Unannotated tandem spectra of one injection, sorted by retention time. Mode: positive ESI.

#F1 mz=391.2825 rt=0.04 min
    113.0627, 337
    148.9538, 833
    166.9603, 238
    261.1591, 197
    278.1578, 21
    279.1013, 1000

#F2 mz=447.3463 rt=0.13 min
    99.1140, 106
    141.0669, 636
    149.0833, 54
    289.0725, 1000
    307.2251, 431
    347.0141, 22
    361.9554, 27
    362.9327, 38
    383.8170, 49
    386.2356, 27
    387.0418, 34
    388.9503, 39
    402.7531, 97
    404.0054, 42
    404.8912, 33
    429.0619, 161
    430.0592, 68
    431.1709, 163

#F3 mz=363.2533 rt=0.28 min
    99.0553, 281
    148.9706, 233
    247.0431, 1000
    265.0703, 166
    303.9557, 24
    344.8820, 217
    346.0014, 64

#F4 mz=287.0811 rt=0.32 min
    97.0523, 21
    176.9952, 1000
    187.0413, 30
    223.0979, 29
    241.1901, 21
    242.9494, 47
    269.1595, 158
    270.1179, 45

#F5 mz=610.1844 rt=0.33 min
    149.0448, 156
    167.0556, 38
    221.0843, 267
    225.0431, 28
    239.0950, 118
    266.9968, 22
    281.0505, 139
    285.0093, 291
    299.0614, 186
    344.9776, 42
    355.0698, 1000
    400.9847, 109
    415.0371, 105
    418.9955, 68
    489.0516, 20

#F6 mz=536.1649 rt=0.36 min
    128.9536, 22
    149.0448, 577
    167.0555, 114
    221.0841, 114
    223.0633, 66
    225.0439, 28
    239.0957, 48
    281.0509, 678
    299.0616, 1000
    326.9653, 51
    341.0176, 76
    344.9760, 211
    359.0282, 148
    415.0362, 453

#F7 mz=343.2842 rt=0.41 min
    101.0460, 100
    119.0261, 484
    223.1796, 51
    231.1616, 1000
    234.0450, 62
    240.2575, 328
    243.0364, 367
    259.0128, 67
    269.3051, 65
    280.0698, 57
    283.0544, 270
    283.8323, 56
    299.2132, 76
    299.8895, 88
    308.0317, 55
    315.2936, 67
    325.1390, 773
    326.1715, 209

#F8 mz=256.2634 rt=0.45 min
    110.9842, 115
    115.9464, 54
    135.1731, 59
    146.1217, 69
    172.2198, 60
    180.1264, 59
    186.1440, 60
    193.0491, 57
    196.2257, 175
    199.1053, 53
    211.2262, 128
    215.0676, 56
    215.8608, 97
    220.2499, 152
    221.0477, 59
    228.2293, 56
    238.1212, 1000
    239.1102, 475

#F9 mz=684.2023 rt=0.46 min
    149.0448, 477
    167.0554, 55
    221.0844, 420
    225.0424, 394
    239.0948, 161
    281.0504, 112
    285.0094, 323
    299.0617, 152
    324.9866, 64
    341.0176, 612
    355.0693, 304
    359.0276, 1000
    400.9825, 142
    418.9959, 88
    429.0847, 72
    544.2040, 50
    559.3542, 48
    633.7372, 55

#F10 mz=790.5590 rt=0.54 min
    459.2453, 57
    505.1205, 51
    605.6956, 1000
    631.9345, 41
    648.8728, 50
    650.1946, 60
    683.1830, 48
    703.4470, 50
    704.1089, 69
    705.9141, 78
    728.1906, 59
    731.1375, 134
    741.9591, 40
    772.0491, 86
    772.8494, 88
    773.4689, 65
    774.6328, 43
    775.3199, 59

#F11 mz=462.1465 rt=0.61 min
    155.1725, 21
    376.9979, 37
    383.0623, 28
    401.9685, 62
    402.9159, 43
    417.9055, 25
    418.8954, 40
    444.0086, 182
    445.1382, 1000
    446.0256, 21

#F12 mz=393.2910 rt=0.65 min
    113.0656, 243
    149.0371, 612
    150.0370, 574
    150.9921, 443
    167.0207, 122
    262.0291, 391
    263.0751, 167
    280.1381, 695
    281.1939, 1000
    308.8592, 222
    332.9775, 181
    333.9638, 147
    348.8384, 280
    350.0201, 207
    358.0468, 152
    363.8188, 176
    375.0724, 750
    376.0266, 291

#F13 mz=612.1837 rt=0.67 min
    149.0446, 267
    167.0550, 73
    214.9629, 61
    221.0839, 276
    223.0808, 177
    239.0939, 151
    283.0493, 147
    285.0095, 255
    286.0102, 133
    287.0063, 184
    301.0581, 121
    341.9859, 55
    355.0702, 676
    356.0721, 270
    357.0676, 1000
    402.9809, 132
    417.0330, 97
    609.2895, 57

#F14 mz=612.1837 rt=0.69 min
    221.0689, 50
    223.0577, 32
    281.8835, 55
    283.0641, 50
    355.0601, 622
    356.0850, 348
    357.0385, 1000
    373.1266, 70
    526.9005, 75
    548.6237, 31
    552.1075, 36
    552.8080, 39
    556.2719, 49
    567.8104, 48
    568.8570, 33
    579.1718, 145
    593.9865, 131
    595.0699, 185

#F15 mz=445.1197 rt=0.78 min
    249.1729, 33
    307.2523, 26
    341.0453, 39
    347.0255, 25
    359.2194, 26
    360.1916, 44
    381.9763, 33
    383.1587, 22
    384.9810, 51
    385.7800, 24
    400.9483, 188
    402.0361, 30
    403.7131, 35
    407.9416, 23
    427.0466, 182
    427.9675, 161
    429.0832, 1000
    439.7183, 41

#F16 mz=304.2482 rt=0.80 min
    113.0804, 54
    128.1374, 66
    164.8638, 64
    177.0201, 70
    188.0695, 66
    189.1233, 112
    194.0172, 80
    202.8747, 80
    215.1811, 199
    218.9729, 85
    243.9187, 511
    244.9447, 281
    260.9276, 91
    262.9420, 133
    268.1113, 55
    269.1524, 130
    286.1821, 663
    287.2667, 1000

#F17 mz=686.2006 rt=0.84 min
    342.9416, 78
    355.0609, 84
    356.1337, 48
    357.0806, 171
    371.1249, 83
    429.1696, 378
    430.1030, 423
    431.1131, 1000
    601.0815, 91
    601.9612, 59
    623.0065, 58
    624.0345, 65
    625.9714, 67
    628.0916, 63
    667.8834, 183
    668.9430, 198
    671.0609, 58
    677.0135, 88

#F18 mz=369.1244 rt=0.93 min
    235.0174, 86
    264.9906, 57
    270.7511, 46
    281.1229, 138
    283.9989, 79
    284.9181, 52
    286.9885, 58
    305.8119, 57
    309.1367, 209
    310.1285, 73
    311.0914, 63
    313.1541, 92
    323.1029, 108
    325.0114, 93
    327.0656, 1000
    328.1158, 136
    351.0018, 365
    352.0383, 134

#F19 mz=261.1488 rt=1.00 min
    107.0217, 151
    147.1897, 150
    149.0100, 162
    153.1942, 170
    155.1377, 197
    159.0834, 179
    197.1223, 133
    216.8463, 1000
    217.8563, 131
    219.1343, 153
    219.9569, 278
    225.0258, 282
    229.2849, 155
    233.1331, 183
    233.9637, 148
    243.0906, 975
    244.0934, 604
    245.0959, 204

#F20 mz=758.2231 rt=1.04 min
    281.0612, 842
    341.0000, 188
    355.0620, 190
    415.1578, 184
    429.1342, 657
    503.1629, 1000
    600.1377, 55
    669.9128, 50
    673.0242, 58
    695.2159, 52
    698.0304, 62
    698.7905, 75
    713.8955, 55
    727.9600, 65
    739.7733, 67
    740.9468, 150
    748.7234, 51
    750.0425, 66

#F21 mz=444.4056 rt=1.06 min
    201.2589, 118
    326.9121, 84
    338.3345, 94
    359.3373, 133
    363.2188, 102
    369.6520, 124
    380.9613, 141
    384.1335, 195
    385.1117, 174
    386.3810, 88
    395.8079, 98
    397.8884, 105
    400.0600, 185
    401.0568, 251
    401.8316, 246
    403.0190, 107
    426.0176, 557
    427.0807, 1000

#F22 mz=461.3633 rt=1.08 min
    289.1819, 227
    303.1757, 319
    307.1544, 192
    321.1712, 177
    342.3993, 131
    362.8350, 177
    369.1471, 127
    375.9661, 203
    376.9659, 198
    385.2019, 124
    399.0656, 163
    400.9208, 552
    401.8414, 255
    417.2047, 489
    417.9856, 206
    419.2708, 252
    443.1369, 1000
    444.3553, 171

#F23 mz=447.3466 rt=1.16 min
    99.1381, 138
    141.0749, 771
    149.1201, 54
    167.1461, 29
    287.9370, 49
    289.1942, 1000
    307.1420, 453
    343.1793, 27
    363.0743, 28
    364.9818, 22
    384.9753, 55
    387.0030, 38
    399.1814, 28
    402.9328, 88
    403.9286, 23
    429.0754, 162
    430.1166, 68
    431.0825, 155

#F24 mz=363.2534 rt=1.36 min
    99.1308, 275
    148.9945, 142
    247.0038, 1000
    265.1799, 195
    302.9690, 33
    319.9165, 24
    344.9307, 188
    345.9386, 106

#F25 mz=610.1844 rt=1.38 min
    149.0447, 164
    167.0550, 37
    221.0843, 290
    239.0948, 132
    266.9983, 23
    268.9778, 26
    281.0505, 125
    285.0093, 254
    299.0613, 220
    344.9773, 56
    355.0699, 1000
    400.9842, 104
    415.0368, 89
    418.9945, 67

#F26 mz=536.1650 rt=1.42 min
    149.0448, 555
    167.0554, 126
    221.0842, 130
    223.0636, 129
    225.0430, 28
    239.0943, 58
    281.0509, 640
    299.0614, 1000
    326.9652, 31
    341.0174, 97
    344.9763, 221
    359.0287, 175
    415.0359, 450
    503.1063, 23

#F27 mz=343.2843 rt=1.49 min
    101.0243, 70
    113.0698, 40
    119.0176, 335
    134.8978, 36
    143.0607, 56
    213.1096, 90
    231.1258, 1000
    240.0979, 298
    243.1311, 396
    281.0534, 44
    283.0439, 169
    284.9729, 46
    298.9063, 83
    300.0134, 55
    300.8093, 34
    325.0757, 427
    326.0434, 270
    326.9243, 41

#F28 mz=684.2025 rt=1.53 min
    149.0449, 258
    167.0555, 70
    221.0840, 344
    225.0424, 286
    239.0941, 173
    270.9472, 41
    281.0510, 109
    285.0096, 244
    299.0621, 110
    341.0180, 473
    344.9766, 46
    355.0701, 540
    359.0284, 1000
    400.9825, 65
    418.9963, 74
    429.0876, 227
    474.9998, 49
    530.6067, 41

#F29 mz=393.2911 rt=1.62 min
    149.0311, 683
    149.9989, 702
    150.9608, 427
    167.1647, 170
    168.0481, 151
    259.1079, 126
    261.2120, 117
    263.1768, 347
    265.0229, 124
    280.1552, 722
    281.0853, 1000
    295.7759, 189
    307.9190, 242
    308.9773, 100
    333.1056, 312
    334.0972, 154
    375.1089, 736
    375.9670, 338

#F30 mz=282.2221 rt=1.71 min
    119.0305, 62
    121.0052, 64
    128.9050, 51
    135.0919, 47
    146.1295, 56
    163.1660, 50
    165.1261, 88
    194.2210, 68
    198.1976, 39
    212.1330, 114
    223.0096, 74
    228.2605, 79
    237.2333, 54
    241.1530, 73
    246.2869, 122
    247.1789, 417
    264.1965, 644
    265.2397, 1000

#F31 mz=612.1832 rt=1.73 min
    149.0446, 322
    209.9985, 69
    221.0844, 248
    223.0804, 102
    239.0965, 92
    281.0508, 105
    285.0092, 334
    287.0056, 276
    299.0616, 171
    301.0581, 118
    355.0692, 702
    356.0693, 371
    357.0678, 1000
    359.8119, 63
    369.3821, 66
    402.9798, 190
    417.0327, 113
    420.9884, 95

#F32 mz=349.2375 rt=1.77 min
    149.0341, 371
    191.0657, 110
    195.1788, 114
    233.0651, 1000
    247.0454, 836
    251.2468, 180
    263.9974, 123
    265.0213, 215
    285.2610, 57
    286.9542, 59
    288.9372, 82
    291.2584, 106
    304.9529, 67
    305.9874, 78
    307.9333, 62
    331.1927, 431
    332.0311, 192
    339.8811, 78

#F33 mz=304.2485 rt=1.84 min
    161.1173, 80
    164.8885, 338
    186.1537, 72
    190.0636, 126
    214.1755, 121
    215.0771, 97
    218.8857, 272
    234.2155, 91
    243.9601, 179
    247.0999, 111
    258.2980, 175
    260.0016, 384
    260.9732, 264
    262.8475, 111
    276.9493, 82
    286.3328, 672
    287.1122, 1000
    295.7131, 181

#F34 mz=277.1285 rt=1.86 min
    129.0856, 38
    157.0848, 84
    165.1764, 96
    179.2082, 37
    180.9284, 45
    197.1167, 86
    203.0327, 1000
    205.1277, 96
    207.1705, 29
    217.1237, 154
    231.2124, 97
    233.0319, 78
    235.2607, 183
    241.2588, 94
    247.2425, 41
    249.1984, 56
    259.1573, 924
    260.0552, 86

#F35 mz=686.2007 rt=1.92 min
    220.9917, 46
    281.0757, 48
    340.9869, 93
    342.2209, 100
    343.0934, 49
    355.0276, 116
    356.1543, 47
    357.0674, 55
    429.0442, 455
    430.2173, 343
    431.1315, 1000
    601.8726, 50
    622.8104, 54
    625.8903, 55
    642.1191, 103
    643.1639, 57
    667.9004, 133
    668.9976, 132

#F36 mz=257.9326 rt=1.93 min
    125.8270, 152
    131.9064, 167
    257.9328, 1000

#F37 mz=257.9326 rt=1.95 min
    111.0901, 75
    133.0553, 66
    155.0725, 49
    173.0757, 75
    183.1857, 39
    184.2318, 249
    198.2326, 93
    199.0338, 66
    215.0451, 97
    216.0062, 171
    216.9231, 151
    223.1104, 103
    229.1121, 64
    230.1867, 81
    239.1664, 261
    240.0981, 371
    241.1724, 1000
    256.0288, 56

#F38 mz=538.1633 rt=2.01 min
    281.0826, 109
    282.1070, 50
    283.1169, 126
    453.0170, 22
    475.9227, 24
    478.9033, 28
    493.9382, 57
    505.0968, 354
    506.6639, 31
    520.4673, 177
    521.1885, 1000
    529.0634, 53

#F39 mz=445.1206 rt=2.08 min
    270.9398, 21
    333.0989, 49
    340.9694, 87
    359.8334, 36
    382.0806, 25
    384.9319, 62
    386.9105, 40
    389.3349, 21
    396.7262, 25
    401.0295, 142
    427.1280, 168
    429.1401, 1000
    436.8875, 42

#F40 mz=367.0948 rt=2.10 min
    117.0225, 23
    175.1548, 44
    228.0161, 24
    233.1426, 25
    269.1458, 20
    285.0157, 27
    306.9847, 58
    308.9874, 1000
    322.9984, 55
    339.9821, 416
    349.2129, 159
    350.2993, 38

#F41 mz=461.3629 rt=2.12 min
    141.0953, 510
    155.1422, 184
    289.2238, 332
    302.9744, 510
    321.2612, 276
    355.3429, 123
    376.0050, 275
    376.9438, 230
    397.8647, 108
    400.9367, 432
    401.7160, 227
    416.8106, 501
    417.7815, 152
    419.1887, 90
    424.8441, 369
    442.9463, 1000
    444.0279, 734
    445.0573, 187

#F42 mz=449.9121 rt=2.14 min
    247.2308, 88
    276.8545, 93
    291.8777, 112
    296.9857, 218
    313.9141, 94
    314.9680, 236
    348.8562, 92
    365.0344, 468
    387.0073, 93
    389.0967, 107
    389.8935, 436
    391.1169, 151
    391.7679, 156
    405.8680, 668
    418.2830, 159
    432.1018, 551
    433.0208, 1000
    440.8321, 170

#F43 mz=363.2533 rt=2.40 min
    99.0887, 301
    148.9070, 154
    245.7790, 22
    247.0209, 1000
    265.1128, 244
    300.7797, 24
    302.9738, 28
    318.9565, 32
    345.1689, 122
    346.0826, 62

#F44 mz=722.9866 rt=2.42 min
    214.1173, 31
    232.0347, 496
    569.9713, 580
    588.0176, 23
    625.2828, 27
    704.9648, 1000
    705.7549, 62

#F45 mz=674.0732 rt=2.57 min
    162.9926, 113
    192.9661, 82
    219.9778, 109
    222.9355, 216
    235.9852, 58
    249.0166, 119
    251.0320, 80
    266.9899, 52
    277.0118, 1000
    279.0270, 154
    295.0221, 101
    305.9735, 102
    306.9808, 51
    322.9858, 115
    323.0192, 931
    324.0073, 96
    369.0052, 284
    370.0136, 53

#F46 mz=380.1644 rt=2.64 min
    160.0390, 849
    233.1179, 134
    237.1719, 152
    246.1273, 134
    260.1758, 184
    267.2319, 317
    283.0809, 141
    298.0246, 142
    305.3414, 423
    314.1918, 346
    322.1358, 202
    334.3636, 489
    335.0664, 637
    337.0285, 171
    344.2653, 149
    362.1120, 1000
    363.1125, 257
    365.0147, 163

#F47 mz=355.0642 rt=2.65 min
    260.9766, 1000
    261.9341, 285
    267.0622, 36
    327.0674, 29
    336.2284, 27
    337.2113, 66
    338.2860, 29

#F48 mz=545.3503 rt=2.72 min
    373.2071, 94
    380.3030, 86
    414.2985, 66
    416.3101, 126
    430.1346, 80
    489.1934, 166
    500.3068, 68
    501.2620, 94
    503.3397, 87
    509.2743, 111
    513.2315, 111
    526.3328, 79
    527.4083, 1000
    528.4131, 422
    531.5331, 73
    533.0544, 68
    536.1307, 220
    541.3520, 139

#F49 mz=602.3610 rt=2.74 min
    268.0738, 127
    283.7719, 56
    431.2371, 173
    465.2003, 409
    483.3893, 83
    487.3365, 1000
    504.4665, 50
    517.1773, 88
    546.1902, 130
    547.0485, 60
    556.4502, 111
    558.2822, 103
    567.3427, 66
    570.2061, 87
    578.1084, 162
    584.4459, 452
    585.3807, 394
    593.7260, 111

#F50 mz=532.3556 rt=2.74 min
    319.1085, 41
    375.1715, 1000
    431.2338, 876
    487.2964, 287
    532.3536, 56

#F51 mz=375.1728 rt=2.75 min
    263.0467, 472
    319.1092, 1000
    375.1719, 549

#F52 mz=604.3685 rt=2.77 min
    263.3189, 30
    265.2013, 88
    319.2550, 67
    431.2373, 136
    487.2988, 1000
    529.4954, 31
    546.3069, 20
    586.4771, 42
    587.4925, 95
    598.0262, 23

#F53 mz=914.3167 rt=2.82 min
    297.1701, 189
    464.2637, 160
    630.3787, 198
    633.3383, 166
    692.3558, 193
    735.5938, 182
    738.5006, 194
    769.3323, 181
    788.8977, 206
    832.6210, 168
    864.9141, 192
    868.7515, 175
    886.2563, 311
    895.4894, 215
    896.5354, 1000
    897.4283, 536
    899.4667, 204
    905.3055, 197

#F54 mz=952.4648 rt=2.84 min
    268.1438, 126
    502.3566, 165
    525.4468, 184
    540.4245, 163
    566.1899, 135
    606.8887, 205
    729.2574, 235
    768.1450, 134
    817.3295, 126
    906.6898, 136
    908.8430, 429
    910.6058, 224
    916.5653, 118
    917.8386, 152
    924.5507, 119
    934.8223, 1000
    935.5609, 478
    943.3440, 325

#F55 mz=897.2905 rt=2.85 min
    337.1112, 79
    393.2369, 1000
    418.4980, 47
    431.5183, 32
    449.1762, 942
    553.4221, 32
    575.6348, 40
    713.7086, 39
    753.4667, 41
    782.2509, 33
    837.5062, 53
    839.7919, 35
    854.0359, 75
    861.6472, 40
    878.7216, 100
    879.7068, 267
    880.6586, 60
    887.8329, 56

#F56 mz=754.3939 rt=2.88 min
    268.0690, 1000
    525.5475, 52
    531.8416, 48
    545.3083, 65
    639.3984, 146
    655.5731, 113
    672.5709, 54
    691.4587, 73
    692.4849, 48
    710.3689, 63
    712.2140, 47
    718.5018, 79
    719.5211, 99
    727.3073, 53
    735.7313, 268
    736.5984, 335
    737.7018, 167
    745.0952, 140

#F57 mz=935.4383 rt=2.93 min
    375.1363, 279
    487.4044, 334
    595.8370, 240
    606.6416, 336
    625.8839, 186
    633.4652, 172
    635.7081, 328
    636.6921, 130
    653.5943, 120
    675.6034, 300
    711.5470, 192
    847.4023, 207
    871.5756, 136
    899.7909, 307
    903.2463, 196
    917.5350, 1000
    918.1899, 976
    926.9178, 128

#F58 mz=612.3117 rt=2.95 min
    126.0220, 36
    319.1091, 66
    357.0673, 28
    375.1718, 1000
    431.2342, 559
    487.2964, 118

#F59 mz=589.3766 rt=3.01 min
    307.2849, 175
    382.3765, 105
    400.1744, 149
    460.1412, 473
    488.1947, 117
    529.9109, 156
    533.3891, 139
    544.3933, 150
    545.3248, 157
    548.3602, 95
    553.3486, 295
    554.3715, 438
    560.4877, 97
    570.5065, 219
    571.4359, 1000
    572.3458, 831
    573.4409, 144
    580.6711, 156

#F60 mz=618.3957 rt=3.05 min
    307.3830, 96
    317.2927, 81
    431.3600, 380
    484.1948, 98
    487.3220, 665
    524.5717, 81
    530.5093, 79
    544.3092, 74
    558.5118, 153
    573.3643, 145
    574.2756, 179
    583.4175, 147
    596.1919, 91
    599.2758, 76
    600.3982, 926
    601.4052, 1000
    602.1203, 102
    609.0344, 152

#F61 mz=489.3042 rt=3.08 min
    307.2366, 49
    341.0512, 33
    360.9080, 58
    376.2343, 53
    377.2425, 66
    401.0995, 42
    413.1786, 54
    430.3654, 33
    431.2877, 61
    432.2558, 409
    433.2800, 1000
    443.3496, 40
    453.1750, 56
    454.1223, 56
    461.2774, 34
    470.7595, 94
    471.4195, 582
    472.2634, 255

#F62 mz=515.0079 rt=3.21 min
    104.9924, 371
    186.9953, 1000
    268.9984, 542

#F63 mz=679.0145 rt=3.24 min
    104.9923, 382
    186.9951, 1000
    268.9982, 716

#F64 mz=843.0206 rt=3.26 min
    432.9965, 22
    515.0321, 262
    597.0972, 77
    677.1385, 22
    678.4758, 71
    679.0841, 1000
    760.9683, 417

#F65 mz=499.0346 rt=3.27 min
    104.9924, 524
    171.0215, 188
    186.9951, 1000
    253.0246, 139
    268.9982, 314

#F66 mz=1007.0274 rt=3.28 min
    679.0117, 239
    761.1915, 142
    842.4728, 54
    843.1154, 1000
    925.0316, 265
    945.5927, 28
    947.0372, 57
    949.3472, 52
    954.9426, 43
    962.8110, 60
    965.9492, 64
    969.1306, 49
    976.3956, 47
    977.9103, 110
    983.9242, 28
    984.9836, 57
    988.0540, 57

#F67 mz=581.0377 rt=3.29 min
    104.9923, 389
    128.9535, 131
    143.8679, 26
    158.8945, 26
    171.0216, 88
    186.1221, 25
    186.9951, 1000
    252.9429, 60
    253.0244, 160
    268.9980, 699
    280.0930, 45
    299.7172, 23
    432.9981, 55
    488.0296, 35
    489.3532, 27
    563.9033, 26
    566.9262, 31

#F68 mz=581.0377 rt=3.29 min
    417.0161, 315
    417.9839, 22
    432.9707, 434
    482.9309, 25
    497.7054, 25
    499.0258, 1000
    499.9786, 21
    515.1046, 35
    521.1483, 45
    537.0169, 96
    542.9125, 23
    551.7133, 34
    558.7993, 44
    559.6044, 25

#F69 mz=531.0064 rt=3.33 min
    93.9749, 49
    104.9925, 158
    120.9662, 337
    121.0026, 49
    128.9533, 169
    132.1736, 49
    144.9287, 109
    144.9844, 177
    186.9954, 563
    188.8361, 60
    202.9688, 675
    226.9879, 1000
    268.9985, 476
    284.9715, 306
    398.9987, 57
    513.9401, 59

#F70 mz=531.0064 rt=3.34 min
    285.0178, 28
    366.9486, 173
    432.9920, 126
    449.0156, 820
    473.0128, 224
    486.0444, 43
    487.0160, 1000
    499.2326, 23
    513.2836, 24

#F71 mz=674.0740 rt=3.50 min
    162.9927, 113
    192.9669, 70
    219.9777, 125
    222.9357, 203
    235.9853, 68
    248.9749, 45
    249.0169, 122
    251.0327, 79
    266.9910, 53
    277.0120, 1000
    279.0274, 157
    295.0225, 108
    305.9734, 104
    306.9809, 46
    322.9861, 124
    323.0195, 871
    324.0077, 96
    369.0054, 240

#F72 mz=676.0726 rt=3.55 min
    142.0320, 60
    164.9909, 141
    194.9643, 96
    221.9757, 140
    224.9335, 250
    237.9833, 84
    251.0147, 156
    253.0301, 100
    268.9890, 58
    277.0116, 266
    279.0097, 1000
    281.0251, 168
    297.0204, 137
    307.9705, 107
    323.0190, 222
    325.0171, 993
    326.0059, 109
    371.0036, 251

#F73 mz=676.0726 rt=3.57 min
    281.0333, 23
    322.9998, 21
    325.0113, 120
    326.0489, 44
    369.0107, 142
    370.0215, 69
    371.0170, 1000
    372.0095, 29
    547.0474, 45
    601.1457, 35
    632.1096, 32
    658.1810, 28

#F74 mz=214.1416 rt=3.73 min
    113.0397, 37
    118.1365, 46
    138.1736, 21
    140.1140, 41
    142.0617, 23
    150.0038, 20
    154.0312, 74
    156.1131, 118
    158.0266, 356
    168.0380, 195
    169.1064, 27
    170.0489, 25
    171.1045, 26
    186.0667, 150
    196.1394, 1000
    197.1228, 297

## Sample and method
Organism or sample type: Homo sapiens
Mass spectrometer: LTQ Orbitrap Velos
Preparation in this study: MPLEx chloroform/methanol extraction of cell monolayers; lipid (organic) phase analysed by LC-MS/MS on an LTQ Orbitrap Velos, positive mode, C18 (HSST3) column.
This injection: treatment: mock infection; material: cultured lung cells, lipid extract; extract: MPLEx chloroform/methanol, organic phase (lipids); time: 12 h; method: lipidomics LC-MS/MS, positive mode, C18 column, LTQ Orbitrap Velos; strain: Calu-3
Dataset: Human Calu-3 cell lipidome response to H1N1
